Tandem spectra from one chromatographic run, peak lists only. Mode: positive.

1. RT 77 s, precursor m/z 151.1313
[90.901, 7%] / [103.050, 8%] / [116.934, 9%] / [120.081, 13%] / [121.008, 11%] / [124.075, 15%] / [128.018, 9%] / [132.004, 11%] / [132.081, 6%] / [133.850, 8%] / [134.009, 8%] / [134.096, 56%] / [134.156, 6%] / [135.064, 6%] / [135.103, 100%] / [136.107, 29%] / [141.050, 9%] / [151.130, 39%]

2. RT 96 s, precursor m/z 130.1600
[128.982, 9%] / [130.159, 100%]

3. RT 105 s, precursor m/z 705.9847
[284.979, 13%] / [293.205, 14%] / [316.754, 9%] / [364.968, 11%] / [417.933, 13%] / [441.295, 14%] / [477.991, 9%] / [487.971, 9%] / [519.049, 10%] / [519.997, 8%] / [522.019, 12%] / [602.025, 15%] / [603.011, 8%] / [604.033, 10%] / [622.026, 12%] / [644.011, 100%] / [645.011, 36%] / [645.069, 10%] / [647.033, 9%] / [659.955, 12%] / [704.228, 8%] / [705.974, 31%]

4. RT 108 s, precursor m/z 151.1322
[95.075, 8%] / [106.990, 7%] / [107.075, 10%] / [108.901, 5%] / [120.075, 8%] / [126.998, 9%] / [132.005, 9%] / [134.095, 34%] / [135.104, 100%] / [136.107, 17%] / [145.006, 10%] / [151.129, 17%]

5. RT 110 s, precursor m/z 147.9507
[88.014, 13%] / [106.004, 7%] / [110.969, 12%] / [112.957, 5%] / [124.015, 12%] / [128.982, 13%] / [132.002, 18%] / [134.097, 32%] / [135.103, 100%] / [142.033, 13%]

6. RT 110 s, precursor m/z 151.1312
[110.009, 12%] / [110.975, 9%] / [120.080, 10%] / [128.021, 10%] / [130.999, 12%] / [132.002, 20%] / [133.006, 10%] / [134.097, 56%] / [135.104, 100%] / [135.152, 7%] / [136.104, 12%] / [138.088, 8%] / [148.104, 6%] / [149.118, 12%] / [151.131, 21%]

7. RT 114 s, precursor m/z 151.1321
[74.941, 12%] / [104.049, 11%] / [106.066, 10%] / [107.082, 11%] / [108.082, 11%] / [110.011, 13%] / [110.973, 11%] / [120.081, 22%] / [121.085, 8%] / [122.019, 12%] / [132.001, 12%] / [132.078, 9%] / [134.093, 26%] / [135.103, 100%] / [135.136, 9%] / [136.026, 13%] / [136.106, 21%] / [136.139, 11%] / [141.026, 14%] / [151.130, 63%]

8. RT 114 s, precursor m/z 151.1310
[95.067, 5%] / [104.999, 4%] / [110.006, 6%] / [112.006, 5%] / [112.952, 4%] / [119.072, 5%] / [120.045, 3%] / [120.079, 13%] / [123.009, 3%] / [128.018, 4%] / [132.004, 5%] / [133.091, 5%] / [134.097, 28%] / [135.103, 100%] / [135.141, 5%] / [136.108, 5%] / [137.105, 4%] / [151.132, 26%]

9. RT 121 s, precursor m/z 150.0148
[87.963, 7%] / [105.054, 4%] / [107.048, 7%] / [110.007, 6%] / [111.015, 7%] / [115.054, 7%] / [118.064, 6%] / [120.080, 7%] / [121.083, 7%] / [122.099, 8%] / [123.108, 6%] / [132.004, 15%] / [134.067, 5%] / [134.095, 19%] / [135.104, 100%] / [136.108, 12%] / [146.999, 7%] / [148.111, 7%] / [150.011, 5%]

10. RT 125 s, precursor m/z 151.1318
[109.086, 8%] / [110.011, 8%] / [110.979, 10%] / [117.067, 14%] / [119.068, 15%] / [120.084, 14%] / [121.087, 11%] / [128.982, 9%] / [132.005, 24%] / [132.993, 8%] / [133.050, 11%] / [134.007, 10%] / [134.096, 49%] / [134.907, 7%] / [135.105, 100%] / [136.107, 13%] / [151.132, 36%]

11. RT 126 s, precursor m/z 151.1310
[104.006, 6%] / [120.084, 8%] / [126.967, 9%] / [132.000, 9%] / [134.095, 33%] / [134.941, 5%] / [135.104, 100%] / [136.106, 7%] / [149.067, 11%] / [151.131, 16%]

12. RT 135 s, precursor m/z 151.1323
[107.069, 16%] / [108.084, 18%] / [111.011, 12%] / [111.948, 20%] / [120.084, 25%] / [121.050, 15%] / [124.022, 18%] / [132.007, 25%] / [133.004, 16%] / [134.096, 44%] / [134.941, 9%] / [135.103, 100%] / [136.106, 19%] / [141.022, 18%] / [148.111, 13%] / [151.130, 12%]

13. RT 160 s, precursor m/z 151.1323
[97.933, 8%] / [105.066, 7%] / [106.066, 6%] / [109.082, 7%] / [117.113, 5%] / [119.035, 6%] / [120.010, 7%] / [120.081, 12%] / [122.099, 10%] / [131.928, 8%] / [132.004, 9%] / [132.076, 6%] / [133.082, 7%] / [134.005, 6%] / [134.097, 39%] / [135.103, 100%] / [136.107, 8%] / [140.948, 7%] / [148.119, 7%] / [149.128, 10%] / [151.129, 25%]

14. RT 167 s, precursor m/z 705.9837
[350.883, 13%] / [352.877, 11%] / [360.167, 9%] / [360.938, 11%] / [394.412, 8%] / [396.101, 8%] / [414.349, 10%] / [414.948, 12%] / [432.924, 10%] / [463.517, 10%] / [517.387, 12%] / [522.943, 11%] / [540.981, 8%] / [548.259, 14%] / [586.939, 10%] / [602.035, 14%] / [644.010, 100%] / [645.004, 15%] / [646.014, 16%] / [646.244, 8%] / [661.567, 13%] / [705.975, 25%]

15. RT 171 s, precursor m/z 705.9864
[130.940, 10%] / [286.924, 9%] / [371.449, 8%] / [393.962, 6%] / [396.985, 10%] / [415.070, 8%] / [425.170, 7%] / [449.929, 6%] / [485.947, 5%] / [503.150, 9%] / [602.026, 8%] / [603.027, 11%] / [604.988, 10%] / [617.965, 6%] / [622.004, 6%] / [622.039, 20%] / [623.986, 5%] / [640.993, 9%] / [644.009, 100%] / [645.018, 9%] / [646.011, 12%] / [705.987, 6%]

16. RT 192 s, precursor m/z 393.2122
[130.933, 11%] / [173.889, 10%] / [186.002, 11%] / [248.985, 11%] / [269.973, 10%] / [277.974, 10%] / [287.903, 14%] / [289.946, 10%] / [294.973, 13%] / [322.996, 10%] / [327.996, 12%] / [330.954, 11%] / [339.994, 12%] / [340.864, 11%] / [343.914, 12%] / [348.914, 10%] / [349.003, 13%] / [351.003, 11%] / [353.947, 10%] / [358.006, 15%] / [377.925, 10%] / [393.207, 100%]

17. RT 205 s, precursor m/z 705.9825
[291.986, 8%] / [328.984, 10%] / [378.935, 8%] / [379.854, 7%] / [386.938, 8%] / [443.925, 9%] / [540.017, 7%] / [541.417, 8%] / [545.918, 7%] / [582.017, 9%] / [622.024, 15%] / [623.049, 9%] / [639.467, 10%] / [644.008, 100%] / [645.023, 10%] / [650.008, 8%] / [663.965, 9%] / [665.971, 8%] / [669.788, 7%] / [671.953, 9%] / [688.829, 9%] / [690.010, 8%]

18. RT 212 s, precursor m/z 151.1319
[93.070, 5%] / [106.065, 7%] / [110.005, 8%] / [116.930, 6%] / [118.062, 8%] / [120.080, 7%] / [121.081, 6%] / [129.020, 8%] / [130.967, 6%] / [134.096, 47%] / [135.103, 100%] / [136.079, 5%] / [136.104, 16%] / [148.080, 4%] / [148.114, 6%] / [151.128, 20%]

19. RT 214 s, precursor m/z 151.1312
[101.954, 6%] / [104.010, 6%] / [105.910, 6%] / [106.005, 8%] / [106.063, 6%] / [106.871, 6%] / [107.072, 7%] / [120.081, 27%] / [121.077, 7%] / [122.024, 7%] / [122.097, 6%] / [128.018, 6%] / [130.012, 6%] / [132.002, 16%] / [133.087, 6%] / [133.940, 8%] / [134.058, 4%] / [134.096, 40%] / [135.104, 100%] / [136.108, 15%] / [151.131, 45%]

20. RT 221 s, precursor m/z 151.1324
[103.055, 9%] / [106.068, 8%] / [106.087, 7%] / [107.082, 7%] / [110.009, 6%] / [110.975, 7%] / [115.056, 9%] / [116.064, 7%] / [120.079, 15%] / [121.083, 10%] / [130.069, 8%] / [132.001, 9%] / [133.085, 6%] / [134.098, 33%] / [135.104, 100%] / [136.108, 22%] / [137.112, 6%] / [148.111, 5%] / [151.131, 18%]

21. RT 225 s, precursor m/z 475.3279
[148.029, 14%] / [151.934, 10%] / [174.054, 9%] / [190.008, 11%] / [200.979, 9%] / [202.899, 9%] / [238.961, 19%] / [295.267, 10%] / [299.991, 16%] / [302.977, 9%] / [318.983, 9%] / [322.994, 11%] / [331.215, 7%] / [342.240, 10%] / [347.088, 8%] / [347.967, 10%] / [361.937, 11%] / [377.905, 9%] / [415.127, 10%] / [435.653, 9%] / [451.700, 8%] / [475.324, 100%]

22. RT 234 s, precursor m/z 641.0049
[158.975, 25%] / [193.995, 27%] / [285.911, 25%] / [332.669, 30%] / [335.241, 21%] / [339.279, 27%] / [369.958, 30%] / [430.799, 27%] / [440.962, 23%] / [450.896, 23%] / [504.571, 29%] / [517.990, 29%] / [522.129, 27%] / [547.906, 25%] / [554.991, 24%] / [562.013, 26%] / [570.599, 24%] / [575.988, 30%] / [599.952, 22%] / [602.022, 37%] / [622.024, 25%] / [641.004, 100%]

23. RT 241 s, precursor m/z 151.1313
[93.071, 3%] / [104.047, 4%] / [106.064, 3%] / [107.073, 4%] / [108.074, 3%] / [110.011, 4%] / [115.029, 4%] / [120.081, 4%] / [132.000, 7%] / [134.096, 27%] / [135.104, 100%] / [136.108, 10%] / [136.940, 3%] / [137.117, 5%] / [148.116, 5%] / [149.070, 5%] / [149.120, 5%] / [151.130, 26%]

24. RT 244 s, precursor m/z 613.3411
[205.162, 12%] / [310.987, 15%] / [321.130, 9%] / [321.919, 13%] / [351.962, 10%] / [400.236, 7%] / [415.995, 14%] / [418.068, 7%] / [447.248, 6%] / [477.874, 7%] / [501.932, 9%] / [532.393, 15%] / [542.515, 13%] / [543.884, 12%] / [546.732, 6%] / [550.219, 5%] / [558.000, 8%] / [570.186, 7%] / [576.834, 10%] / [610.503, 8%] / [613.336, 100%]

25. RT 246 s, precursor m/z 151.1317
[91.053, 7%] / [93.068, 6%] / [94.980, 5%] / [97.969, 6%] / [105.058, 5%] / [106.066, 6%] / [112.989, 5%] / [115.058, 5%] / [118.069, 5%] / [119.011, 6%] / [119.070, 8%] / [120.079, 20%] / [128.982, 7%] / [129.018, 5%] / [132.006, 6%] / [134.098, 34%] / [135.104, 100%] / [135.136, 7%] / [136.074, 6%] / [148.114, 6%] / [149.118, 6%] / [151.130, 26%]

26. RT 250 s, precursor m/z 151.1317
[104.043, 5%] / [106.066, 4%] / [107.069, 5%] / [110.898, 5%] / [110.974, 6%] / [113.962, 6%] / [115.054, 5%] / [120.081, 10%] / [122.103, 7%] / [126.040, 6%] / [128.023, 7%] / [128.991, 10%] / [130.015, 3%] / [132.000, 13%] / [134.097, 28%] / [135.103, 100%] / [136.108, 19%] / [136.974, 3%] / [144.984, 5%] / [147.031, 5%] / [148.109, 7%] / [151.131, 34%]

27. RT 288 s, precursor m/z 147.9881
[94.065, 8%] / [106.012, 7%] / [107.071, 8%] / [112.982, 6%] / [120.080, 15%] / [124.013, 15%] / [132.003, 7%] / [134.096, 32%] / [135.103, 100%] / [136.942, 4%] / [137.179, 3%]

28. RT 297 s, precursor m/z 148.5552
[104.049, 5%] / [106.003, 6%] / [106.060, 6%] / [106.906, 5%] / [108.078, 5%] / [110.976, 5%] / [119.074, 4%] / [120.080, 16%] / [121.087, 4%] / [124.014, 5%] / [124.035, 8%] / [132.002, 4%] / [132.065, 4%] / [134.096, 40%] / [135.103, 100%] / [136.042, 6%] / [136.106, 6%] / [144.992, 5%] / [146.029, 6%]

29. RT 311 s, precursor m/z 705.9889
[137.131, 11%] / [206.930, 14%] / [291.117, 13%] / [340.299, 10%] / [374.990, 14%] / [377.414, 14%] / [414.422, 15%] / [420.962, 11%] / [457.905, 11%] / [490.014, 11%] / [491.928, 12%] / [507.571, 11%] / [579.979, 15%] / [601.996, 10%] / [632.041, 14%] / [634.721, 11%] / [643.879, 14%] / [644.015, 100%] / [645.014, 25%] / [646.042, 11%] / [649.497, 16%] / [705.986, 13%]

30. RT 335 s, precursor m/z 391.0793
[149.025, 26%] / [166.985, 26%] / [234.052, 17%] / [235.056, 21%] / [240.051, 20%] / [241.061, 31%] / [248.066, 31%] / [264.087, 18%] / [268.012, 17%] / [271.070, 20%] / [287.994, 16%] / [289.980, 18%] / [330.965, 19%] / [336.904, 17%] / [337.065, 17%] / [339.001, 20%] / [343.973, 19%] / [348.998, 34%] / [351.899, 18%] / [391.077, 100%]

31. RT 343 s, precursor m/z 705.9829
[102.065, 23%] / [164.151, 17%] / [279.992, 16%] / [337.295, 17%] / [354.903, 10%] / [363.017, 18%] / [383.084, 17%] / [424.863, 19%] / [431.857, 13%] / [457.799, 14%] / [469.045, 21%] / [546.435, 21%] / [559.501, 21%] / [602.036, 15%] / [623.018, 12%] / [642.930, 19%] / [642.986, 16%] / [644.008, 100%] / [645.008, 13%] / [646.009, 12%] / [647.216, 16%] / [673.084, 15%]

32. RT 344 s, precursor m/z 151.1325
[92.059, 4%] / [106.064, 4%] / [107.088, 3%] / [110.009, 3%] / [110.977, 3%] / [115.055, 3%] / [116.932, 3%] / [120.081, 18%] / [134.097, 29%] / [135.104, 100%] / [136.108, 11%] / [137.110, 4%] / [151.131, 30%]

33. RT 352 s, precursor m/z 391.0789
[149.028, 9%] / [165.979, 18%] / [166.985, 28%] / [248.070, 18%] / [249.071, 10%] / [256.083, 15%] / [257.073, 16%] / [262.057, 17%] / [264.039, 9%] / [267.077, 12%] / [278.073, 14%] / [279.081, 9%] / [293.990, 9%] / [298.948, 9%] / [301.051, 10%] / [301.106, 10%] / [332.060, 12%] / [338.078, 9%] / [349.001, 9%] / [358.142, 9%] / [362.877, 10%] / [391.077, 100%]

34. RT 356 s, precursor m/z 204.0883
[100.988, 11%] / [101.950, 11%] / [128.950, 11%] / [130.067, 11%] / [131.004, 7%] / [136.949, 13%] / [139.016, 10%] / [145.933, 21%] / [148.022, 8%] / [152.064, 10%] / [161.976, 11%] / [163.937, 10%] / [164.067, 11%] / [169.050, 9%] / [170.993, 10%] / [180.060, 12%] / [180.985, 8%] / [184.205, 12%] / [197.048, 11%] / [202.216, 100%] / [202.245, 9%] / [204.085, 10%]

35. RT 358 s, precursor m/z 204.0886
[101.952, 14%] / [116.973, 13%] / [135.898, 5%] / [135.949, 12%] / [136.935, 8%] / [142.961, 15%] / [144.951, 17%] / [161.004, 13%] / [162.971, 11%] / [168.990, 13%] / [172.972, 13%] / [174.128, 7%] / [175.130, 12%] / [176.137, 13%] / [184.023, 13%] / [202.214, 100%]

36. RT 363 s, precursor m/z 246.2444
[95.083, 10%] / [100.082, 6%] / [101.950, 6%] / [108.091, 6%] / [119.057, 6%] / [121.100, 7%] / [131.083, 7%] / [139.114, 6%] / [149.135, 6%] / [157.906, 6%] / [163.146, 11%] / [173.130, 11%] / [180.174, 13%] / [181.161, 11%] / [198.181, 11%] / [199.191, 10%] / [208.169, 18%] / [209.173, 22%] / [220.968, 6%] / [226.180, 100%] / [227.184, 30%] / [233.942, 6%]

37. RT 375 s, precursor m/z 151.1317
[93.073, 5%] / [94.076, 5%] / [105.015, 4%] / [106.064, 6%] / [107.075, 4%] / [108.080, 4%] / [110.976, 4%] / [120.079, 13%] / [131.074, 5%] / [132.002, 7%] / [132.081, 5%] / [133.092, 4%] / [134.067, 5%] / [134.095, 45%] / [135.103, 100%] / [135.166, 4%] / [136.108, 16%] / [138.020, 4%] / [141.950, 5%] / [146.997, 4%] / [148.107, 5%] / [151.128, 20%]

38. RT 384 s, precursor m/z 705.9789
[115.033, 17%] / [168.104, 14%] / [285.978, 14%] / [327.960, 11%] / [431.960, 11%] / [434.915, 10%] / [471.928, 11%] / [477.426, 14%] / [492.595, 19%] / [548.223, 12%] / [563.533, 13%] / [564.417, 11%] / [602.009, 22%] / [631.956, 15%] / [644.006, 100%] / [645.018, 12%] / [647.069, 12%] / [648.194, 12%] / [663.945, 11%] / [665.993, 11%] / [672.965, 14%] / [673.254, 10%]

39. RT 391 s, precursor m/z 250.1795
[121.033, 14%] / [128.986, 12%] / [140.942, 10%] / [148.897, 5%] / [156.977, 13%] / [157.014, 8%] / [161.965, 10%] / [179.993, 12%] / [186.951, 13%] / [188.019, 10%] / [197.076, 7%] / [197.980, 7%] / [202.961, 11%] / [225.007, 7%] / [250.177, 100%]

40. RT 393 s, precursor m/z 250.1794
[124.992, 11%] / [136.005, 12%] / [136.947, 9%] / [137.962, 9%] / [142.983, 12%] / [158.945, 8%] / [160.923, 12%] / [165.982, 13%] / [173.128, 7%] / [175.952, 7%] / [176.058, 9%] / [189.049, 7%] / [207.010, 9%] / [210.903, 7%] / [214.995, 7%] / [224.932, 6%] / [226.951, 10%] / [227.101, 8%] / [233.121, 10%] / [238.008, 8%] / [239.118, 10%] / [250.177, 100%]

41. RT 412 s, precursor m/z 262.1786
[109.061, 12%] / [115.054, 17%] / [116.004, 16%] / [132.060, 13%] / [150.014, 12%] / [152.071, 16%] / [162.105, 13%] / [165.047, 11%] / [177.089, 17%] / [178.959, 12%] / [193.049, 23%] / [193.993, 19%] / [195.072, 23%] / [203.134, 19%] / [211.982, 19%] / [218.958, 11%] / [219.094, 16%] / [223.957, 13%] / [236.959, 19%] / [245.191, 15%] / [256.117, 20%] / [262.177, 100%]

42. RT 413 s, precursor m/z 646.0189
[133.082, 5%] / [280.942, 4%] / [310.843, 7%] / [317.102, 7%] / [368.983, 6%] / [372.401, 6%] / [389.169, 6%] / [422.872, 6%] / [444.853, 4%] / [492.913, 4%] / [503.534, 7%] / [510.962, 5%] / [520.393, 4%] / [520.471, 5%] / [528.872, 7%] / [559.948, 5%] / [563.075, 5%] / [573.412, 6%] / [612.979, 5%] / [622.019, 6%] / [644.010, 100%] / [646.010, 12%]

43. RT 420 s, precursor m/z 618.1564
[245.944, 13%] / [247.935, 37%] / [269.940, 15%] / [270.983, 14%] / [274.930, 16%] / [287.946, 14%] / [288.932, 13%] / [289.938, 12%] / [309.951, 25%] / [331.951, 13%] / [333.949, 14%] / [351.960, 20%] / [393.976, 40%] / [413.976, 51%] / [415.970, 30%] / [455.984, 37%] / [457.982, 27%] / [475.998, 33%] / [477.988, 44%] / [518.009, 12%] / [540.007, 100%] / [558.013, 72%]

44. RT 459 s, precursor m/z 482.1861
[166.898, 12%] / [170.008, 10%] / [171.115, 13%] / [202.007, 10%] / [224.044, 17%] / [259.909, 11%] / [262.872, 12%] / [277.096, 11%] / [280.135, 12%] / [308.954, 16%] / [313.892, 14%] / [350.839, 14%] / [385.253, 13%] / [388.871, 13%] / [399.957, 11%] / [427.044, 12%] / [434.919, 11%] / [441.346, 16%] / [441.476, 13%] / [463.257, 11%] / [480.204, 13%] / [482.182, 100%]

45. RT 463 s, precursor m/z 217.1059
[119.003, 10%] / [123.115, 9%] / [128.989, 8%] / [135.928, 8%] / [140.913, 6%] / [144.999, 9%] / [147.033, 10%] / [159.061, 9%] / [192.999, 11%] / [207.091, 12%] / [215.144, 9%] / [217.102, 100%]

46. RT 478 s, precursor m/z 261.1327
[79.041, 4%] / [101.950, 10%] / [119.090, 7%] / [135.002, 7%] / [142.125, 9%] / [181.929, 6%] / [186.981, 9%] / [203.139, 27%] / [204.141, 11%] / [206.956, 6%] / [214.181, 6%] / [217.122, 7%] / [219.990, 9%] / [221.149, 5%] / [222.180, 7%] / [224.151, 8%] / [224.911, 7%] / [233.100, 6%] / [250.861, 10%] / [250.946, 5%] / [259.162, 7%] / [261.133, 100%]

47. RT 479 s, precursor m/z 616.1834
[173.081, 11%] / [281.891, 10%] / [325.999, 11%] / [330.872, 10%] / [337.109, 10%] / [341.159, 9%] / [395.896, 9%] / [414.422, 9%] / [438.046, 9%] / [453.377, 10%] / [485.935, 9%] / [491.024, 12%] / [521.007, 9%] / [524.907, 9%] / [555.159, 20%] / [555.446, 13%] / [556.197, 10%] / [557.160, 51%] / [558.172, 18%] / [560.163, 10%] / [614.176, 16%] / [616.175, 100%]

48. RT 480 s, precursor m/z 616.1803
[206.927, 3%] / [284.983, 2%] / [350.944, 3%] / [377.875, 3%] / [379.176, 3%] / [437.202, 3%] / [498.147, 5%] / [499.151, 4%] / [512.156, 2%] / [535.760, 3%] / [543.143, 3%] / [545.807, 2%] / [551.008, 2%] / [555.167, 4%] / [556.185, 4%] / [556.601, 3%] / [557.162, 52%] / [558.165, 16%] / [559.170, 8%] / [601.149, 3%] / [614.182, 7%] / [616.177, 100%]

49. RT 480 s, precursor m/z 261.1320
[139.112, 11%] / [146.997, 9%] / [180.103, 6%] / [187.108, 9%] / [189.164, 11%] / [197.873, 9%] / [203.137, 26%] / [204.032, 12%] / [219.023, 8%] / [220.020, 11%] / [220.940, 13%] / [221.039, 11%] / [221.156, 11%] / [222.186, 6%] / [236.109, 7%] / [259.111, 11%] / [259.284, 9%] / [261.131, 100%]

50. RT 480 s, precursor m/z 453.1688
[115.059, 11%] / [175.921, 9%] / [184.029, 8%] / [217.042, 9%] / [223.966, 11%] / [280.032, 8%] / [298.904, 11%] / [300.033, 9%] / [312.934, 9%] / [320.809, 10%] / [322.219, 8%] / [325.245, 8%] / [345.144, 7%] / [348.859, 11%] / [354.877, 10%] / [359.258, 8%] / [365.844, 8%] / [382.021, 10%] / [387.009, 11%] / [389.888, 7%] / [411.212, 10%] / [453.167, 100%]

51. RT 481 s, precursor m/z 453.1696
[137.990, 8%] / [189.005, 8%] / [198.002, 12%] / [246.996, 8%] / [253.921, 7%] / [270.867, 8%] / [298.042, 11%] / [298.900, 8%] / [299.041, 7%] / [300.030, 7%] / [317.042, 7%] / [326.232, 7%] / [348.034, 8%] / [353.932, 7%] / [371.979, 7%] / [386.035, 9%] / [390.399, 11%] / [406.026, 6%] / [413.271, 9%] / [443.134, 7%] / [451.082, 7%] / [453.167, 100%]

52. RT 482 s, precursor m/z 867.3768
[165.925, 5%] / [273.085, 4%] / [322.980, 4%] / [437.185, 5%] / [438.200, 5%] / [448.925, 4%] / [449.330, 4%] / [451.349, 4%] / [453.167, 100%] / [454.167, 37%] / [454.910, 4%] / [455.169, 12%] / [457.169, 4%] / [523.886, 5%] / [657.045, 4%] / [672.165, 4%] / [682.353, 5%] / [688.956, 4%] / [726.629, 4%] / [733.496, 5%] / [742.954, 5%] / [791.608, 4%]

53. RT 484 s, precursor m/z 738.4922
[162.919, 4%] / [165.093, 5%] / [221.022, 4%] / [282.964, 4%] / [412.145, 5%] / [412.508, 5%] / [437.192, 100%] / [437.289, 5%] / [438.194, 33%] / [439.209, 6%] / [441.288, 4%] / [527.158, 5%] / [573.170, 4%] / [614.155, 5%] / [615.174, 6%] / [616.175, 11%] / [632.702, 5%] / [640.843, 5%] / [645.042, 5%] / [649.802, 4%] / [664.336, 4%] / [690.139, 4%]

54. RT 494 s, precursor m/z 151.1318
[107.075, 4%] / [120.079, 16%] / [134.097, 35%] / [135.104, 100%] / [136.108, 14%] / [151.131, 19%]

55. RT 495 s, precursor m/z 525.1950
[96.084, 17%] / [97.086, 10%] / [139.135, 29%] / [140.142, 26%] / [172.111, 8%] / [173.121, 9%] / [195.983, 11%] / [197.896, 11%] / [204.089, 9%] / [243.067, 9%] / [274.089, 100%] / [275.092, 16%] / [276.088, 10%] / [294.984, 11%] / [327.193, 9%] / [344.117, 8%] / [385.289, 9%] / [435.081, 10%] / [451.996, 10%] / [475.954, 10%] / [486.238, 9%] / [496.180, 10%]

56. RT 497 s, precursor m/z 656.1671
[211.099, 5%] / [288.954, 5%] / [331.230, 5%] / [360.232, 5%] / [375.133, 5%] / [408.303, 5%] / [513.651, 5%] / [520.593, 5%] / [544.163, 5%] / [556.171, 5%] / [557.159, 38%] / [558.165, 30%] / [559.176, 7%] / [571.827, 5%] / [596.963, 5%] / [603.991, 6%] / [614.178, 15%] / [616.176, 100%] / [617.176, 74%] / [618.177, 17%] / [634.202, 5%] / [638.148, 5%]

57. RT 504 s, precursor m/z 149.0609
[105.033, 8%] / [120.081, 9%] / [122.096, 3%] / [134.097, 40%] / [135.104, 100%] / [136.106, 7%] / [149.060, 10%]

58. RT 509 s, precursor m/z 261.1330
[117.068, 5%] / [130.885, 7%] / [134.942, 7%] / [147.957, 6%] / [149.101, 6%] / [151.025, 6%] / [152.096, 8%] / [160.987, 11%] / [184.932, 6%] / [194.015, 10%] / [201.100, 10%] / [216.910, 6%] / [221.149, 6%] / [222.094, 4%] / [222.177, 16%] / [243.210, 4%] / [244.926, 8%] / [259.166, 11%] / [261.131, 100%]

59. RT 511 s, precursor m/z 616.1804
[277.176, 2%] / [285.171, 3%] / [299.186, 2%] / [309.140, 3%] / [337.105, 2%] / [425.150, 3%] / [497.145, 3%] / [498.147, 6%] / [499.154, 4%] / [540.145, 3%] / [555.168, 4%] / [556.170, 7%] / [557.163, 64%] / [558.162, 15%] / [558.250, 3%] / [559.164, 5%] / [562.542, 3%] / [572.155, 3%] / [596.871, 3%] / [601.143, 3%] / [614.179, 6%] / [616.176, 100%]

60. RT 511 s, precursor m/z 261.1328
[101.944, 10%] / [131.052, 10%] / [131.827, 4%] / [134.088, 10%] / [174.136, 5%] / [177.095, 9%] / [185.964, 9%] / [189.120, 6%] / [196.909, 7%] / [199.141, 8%] / [203.136, 18%] / [222.189, 8%] / [230.951, 9%] / [237.024, 5%] / [238.952, 9%] / [242.915, 12%] / [246.021, 8%] / [259.162, 8%] / [261.131, 100%]

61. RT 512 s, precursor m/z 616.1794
[241.147, 3%] / [255.173, 4%] / [411.353, 3%] / [413.131, 4%] / [481.567, 3%] / [494.913, 3%] / [497.138, 4%] / [498.152, 18%] / [501.171, 3%] / [513.173, 4%] / [543.141, 4%] / [555.175, 5%] / [556.174, 6%] / [557.163, 94%] / [558.166, 25%] / [559.168, 10%] / [560.172, 5%] / [561.584, 4%] / [572.146, 4%] / [574.839, 4%] / [614.190, 9%] / [616.176, 100%]

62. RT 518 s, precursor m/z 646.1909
[135.002, 5%] / [200.091, 5%] / [250.067, 6%] / [324.954, 6%] / [379.029, 5%] / [384.398, 6%] / [435.766, 7%] / [440.950, 6%] / [455.052, 5%] / [462.970, 4%] / [479.922, 5%] / [483.880, 5%] / [496.118, 5%] / [502.200, 5%] / [507.190, 5%] / [555.109, 5%] / [578.916, 5%] / [582.247, 5%] / [604.165, 5%] / [625.278, 5%] / [631.150, 7%] / [644.010, 100%]

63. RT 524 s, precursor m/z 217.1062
[118.918, 8%] / [146.992, 13%] / [159.011, 11%] / [159.893, 7%] / [166.988, 11%] / [167.058, 8%] / [199.964, 5%] / [217.105, 100%]

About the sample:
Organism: Streptococcus parasanguinis
Mass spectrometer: maXis
Material: biofilm extract
Dataset: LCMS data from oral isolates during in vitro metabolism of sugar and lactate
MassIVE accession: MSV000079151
